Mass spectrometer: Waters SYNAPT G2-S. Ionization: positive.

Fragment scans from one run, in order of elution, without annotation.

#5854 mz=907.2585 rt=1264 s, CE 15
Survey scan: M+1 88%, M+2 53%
355.071 | 100,
341.017 | 95,
429.088 | 94,
281.049 | 72,
207.034 | 69,
221.084 | 66,
430.087 | 63,
356.072 | 50,
267.000 | 48,
357.065 | 47,
907.254 | 40,
342.017 | 37,
343.016 | 31,
222.085 | 29

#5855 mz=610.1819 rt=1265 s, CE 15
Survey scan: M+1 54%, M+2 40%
355.070 | 100,
266.998 | 42,
356.068 | 33,
281.051 | 31,
221.085 | 23,
400.980 | 20,
147.066 | 18,
73.047 | 12,
610.186 | 10,
282.050 | 10,
221.079 | 8,
357.067 | 8,
283.047 | 7,
415.037 | 7

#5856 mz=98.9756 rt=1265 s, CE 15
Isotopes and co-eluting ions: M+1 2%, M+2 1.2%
82.462 | 100,
56.023 | 76

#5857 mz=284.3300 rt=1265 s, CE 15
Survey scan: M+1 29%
284.330 | 100,
186.973 | 5,
204.985 | 5,
179.959 | 5,
162.127 | 5,
200.122 | 4,
134.099 | 4,
142.885 | 4,
124.977 | 3,
267.090 | 3,
164.122 | 3,
222.934 | 3,
214.124 | 3,
225.080 | 3

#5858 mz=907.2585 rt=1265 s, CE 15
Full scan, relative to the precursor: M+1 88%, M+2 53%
355.070 | 100,
429.086 | 98,
907.250 | 72,
341.013 | 69,
281.051 | 68,
221.085 | 60,
430.090 | 54,
341.021 | 52,
431.086 | 50,
430.082 | 38,
356.073 | 37,
342.022 | 32,
342.011 | 32,
343.014 | 27

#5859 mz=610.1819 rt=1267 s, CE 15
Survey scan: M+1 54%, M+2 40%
355.070 | 100,
266.998 | 73,
356.070 | 59,
281.051 | 45,
221.084 | 44,
400.984 | 36,
357.066 | 35,
282.047 | 23,
268.002 | 23,
221.079 | 19,
355.060 | 19,
147.067 | 16,
73.048 | 14,
610.178 | 14

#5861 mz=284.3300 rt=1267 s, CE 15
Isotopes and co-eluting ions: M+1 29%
284.331 | 100,
148.077 | 5,
115.053 | 4,
140.970 | 4,
216.233 | 4,
141.043 | 4,
137.095 | 3,
253.082 | 3,
149.098 | 3,
243.168 | 3,
184.098 | 2,
230.099 | 2,
184.959 | 2,
194.072 | 2

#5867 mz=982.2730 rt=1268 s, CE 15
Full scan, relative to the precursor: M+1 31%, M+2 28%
281.049 | 100,
982.273 | 87,
221.084 | 67,
343.015 | 63,
429.089 | 55,
207.033 | 42,
341.015 | 42,
147.065 | 41,
430.088 | 40,
281.055 | 38,
357.065 | 37,
356.068 | 36,
355.068 | 27,
416.036 | 24

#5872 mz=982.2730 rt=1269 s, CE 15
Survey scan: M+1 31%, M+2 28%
982.269 | 100,
221.085 | 94,
282.050 | 89,
355.070 | 82,
281.050 | 74,
341.017 | 53,
356.067 | 49,
430.084 | 47,
207.032 | 44,
342.020 | 42,
982.283 | 36,
147.067 | 33,
208.033 | 29,
283.044 | 27

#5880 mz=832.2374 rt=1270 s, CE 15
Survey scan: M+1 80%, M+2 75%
355.068 | 100,
281.051 | 53,
221.084 | 47,
356.068 | 36,
832.235 | 27,
266.997 | 21,
341.017 | 20,
147.066 | 17,
267.997 | 14,
282.051 | 14,
415.039 | 13,
357.066 | 12,
342.019 | 9,
429.087 | 9

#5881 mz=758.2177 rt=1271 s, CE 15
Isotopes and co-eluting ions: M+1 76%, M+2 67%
281.051 | 100,
341.017 | 52,
282.049 | 26,
758.220 | 26,
221.084 | 24,
207.032 | 21,
147.066 | 19,
429.088 | 19,
503.105 | 17,
355.068 | 17,
415.035 | 16,
326.966 | 15,
342.018 | 15,
430.087 | 9

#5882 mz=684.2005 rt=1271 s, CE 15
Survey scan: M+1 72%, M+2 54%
341.017 | 100,
355.069 | 55,
429.086 | 49,
430.087 | 40,
684.199 | 38,
342.016 | 36,
356.068 | 33,
343.013 | 29,
281.051 | 28,
266.998 | 26,
221.082 | 23,
73.047 | 21,
431.085 | 21,
147.065 | 21

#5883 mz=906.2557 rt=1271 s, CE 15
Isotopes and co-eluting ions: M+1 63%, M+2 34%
341.018 | 100,
355.069 | 79,
429.088 | 65,
906.256 | 54,
281.051 | 54,
221.084 | 50,
356.068 | 47,
430.085 | 38,
431.083 | 34,
357.070 | 21,
266.997 | 21,
400.983 | 20,
415.035 | 19,
207.030 | 17

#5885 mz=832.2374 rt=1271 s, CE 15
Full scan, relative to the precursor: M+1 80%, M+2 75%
355.069 | 100,
281.049 | 72,
221.083 | 40,
341.015 | 37,
266.999 | 37,
832.241 | 32,
282.050 | 24,
207.033 | 19,
356.073 | 18,
326.965 | 14,
356.065 | 13,
342.012 | 13,
147.065 | 13,
222.084 | 11

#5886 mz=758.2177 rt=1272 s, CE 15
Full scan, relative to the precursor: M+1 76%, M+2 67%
281.050 | 100,
341.017 | 38,
282.051 | 33,
758.216 | 32,
221.084 | 25,
415.036 | 20,
355.068 | 20,
429.087 | 18,
207.032 | 15,
147.066 | 13,
283.045 | 13,
326.968 | 12,
266.996 | 10,
342.016 | 9

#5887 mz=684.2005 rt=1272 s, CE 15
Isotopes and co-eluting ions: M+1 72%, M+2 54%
341.016 | 100,
429.086 | 50,
221.083 | 44,
355.069 | 44,
684.201 | 34,
342.018 | 26,
207.032 | 25,
147.065 | 24,
430.088 | 20,
356.071 | 18,
73.047 | 18,
266.997 | 16,
281.049 | 14,
343.020 | 13

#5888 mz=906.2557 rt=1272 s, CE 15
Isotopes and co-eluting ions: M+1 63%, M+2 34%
429.089 | 100,
355.068 | 99,
341.017 | 91,
221.083 | 70,
281.048 | 49,
207.032 | 43,
342.016 | 34,
356.066 | 31,
430.089 | 31,
267.000 | 22,
906.259 | 20,
268.001 | 15,
431.086 | 15,
222.086 | 14

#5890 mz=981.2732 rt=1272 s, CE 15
281.051 | 100,
355.068 | 47,
341.016 | 40,
429.086 | 35,
221.083 | 34,
342.015 | 28,
981.275 | 28,
282.052 | 27,
503.114 | 16,
356.073 | 15,
73.047 | 14,
416.031 | 13,
357.063 | 12,
415.033 | 12

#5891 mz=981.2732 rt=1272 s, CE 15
281.051 | 100,
221.084 | 34,
341.014 | 28,
356.069 | 26,
207.033 | 24,
342.018 | 23,
355.067 | 23,
282.053 | 21,
429.091 | 20,
266.998 | 19,
355.074 | 19,
341.023 | 16,
981.271 | 16,
503.108 | 15

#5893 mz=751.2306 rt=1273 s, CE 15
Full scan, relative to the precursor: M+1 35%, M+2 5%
108.890 | 100,
318.680 | 98,
730.219 | 97,
366.796 | 82,
690.440 | 62,
190.779 | 58,
583.880 | 58,
431.678 | 57,
218.175 | 56,
227.867 | 56,
112.896 | 53,
320.767 | 53,
118.841 | 51,
396.726 | 51

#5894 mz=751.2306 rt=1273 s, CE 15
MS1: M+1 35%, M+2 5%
52.067 | 100,
112.895 | 36,
93.055 | 20,
131.075 | 19,
626.479 | 17,
289.792 | 16,
627.297 | 16,
451.246 | 16,
288.135 | 15,
526.910 | 15,
145.878 | 14,
294.990 | 14,
183.928 | 14,
264.898 | 13

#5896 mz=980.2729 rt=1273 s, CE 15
281.050 | 100,
341.017 | 89,
221.084 | 67,
355.069 | 60,
207.032 | 55,
980.272 | 38,
429.089 | 35,
415.035 | 32,
430.090 | 29,
282.051 | 22,
283.046 | 22,
342.020 | 21,
266.999 | 20,
503.109 | 20

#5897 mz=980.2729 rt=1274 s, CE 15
281.051 | 100,
355.069 | 52,
429.089 | 48,
341.017 | 47,
221.082 | 35,
147.066 | 26,
266.998 | 23,
980.263 | 20,
980.286 | 19,
356.072 | 17,
503.104 | 16,
68.978 | 15,
431.080 | 12,
207.034 | 12

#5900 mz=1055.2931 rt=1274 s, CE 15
355.070 | 100,
1055.290 | 51,
221.085 | 45,
356.066 | 44,
281.049 | 43,
429.089 | 36,
341.017 | 36,
283.052 | 24,
207.033 | 21,
282.053 | 19,
343.012 | 16,
429.083 | 16,
416.038 | 16,
266.998 | 13

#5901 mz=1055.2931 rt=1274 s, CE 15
355.070 | 100,
1055.300 | 72,
281.049 | 68,
356.069 | 53,
341.017 | 51,
221.083 | 47,
357.067 | 24,
207.034 | 20,
430.086 | 19,
503.104 | 16,
356.076 | 14,
282.048 | 14,
429.090 | 12,
898.511 | 12

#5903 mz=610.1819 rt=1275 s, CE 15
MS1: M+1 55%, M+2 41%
355.068 | 100,
281.051 | 59,
266.999 | 56,
221.086 | 55,
356.070 | 39,
147.065 | 26,
357.067 | 26,
73.047 | 21,
267.997 | 18,
400.982 | 16,
415.039 | 13,
401.986 | 10,
339.042 | 10,
282.048 | 9

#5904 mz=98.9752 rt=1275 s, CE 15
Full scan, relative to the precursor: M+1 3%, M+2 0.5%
70.510 | 100,
93.716 | 70,
95.889 | 62,
73.216 | 46,
93.413 | 41

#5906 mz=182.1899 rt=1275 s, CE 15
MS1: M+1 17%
55.977 | 100,
98.974 | 86,
182.190 | 83,
125.041 | 56

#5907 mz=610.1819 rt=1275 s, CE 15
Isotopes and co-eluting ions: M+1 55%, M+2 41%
355.069 | 100,
266.999 | 38,
356.068 | 27,
281.051 | 23,
221.082 | 23,
357.066 | 20,
267.998 | 16,
402.978 | 13,
268.997 | 10,
610.183 | 10,
281.058 | 10,
400.990 | 9,
400.981 | 9,
415.033 | 8

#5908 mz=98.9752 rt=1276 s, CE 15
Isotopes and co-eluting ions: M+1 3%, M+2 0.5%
75.422 | 100,
59.441 | 86,
68.719 | 58
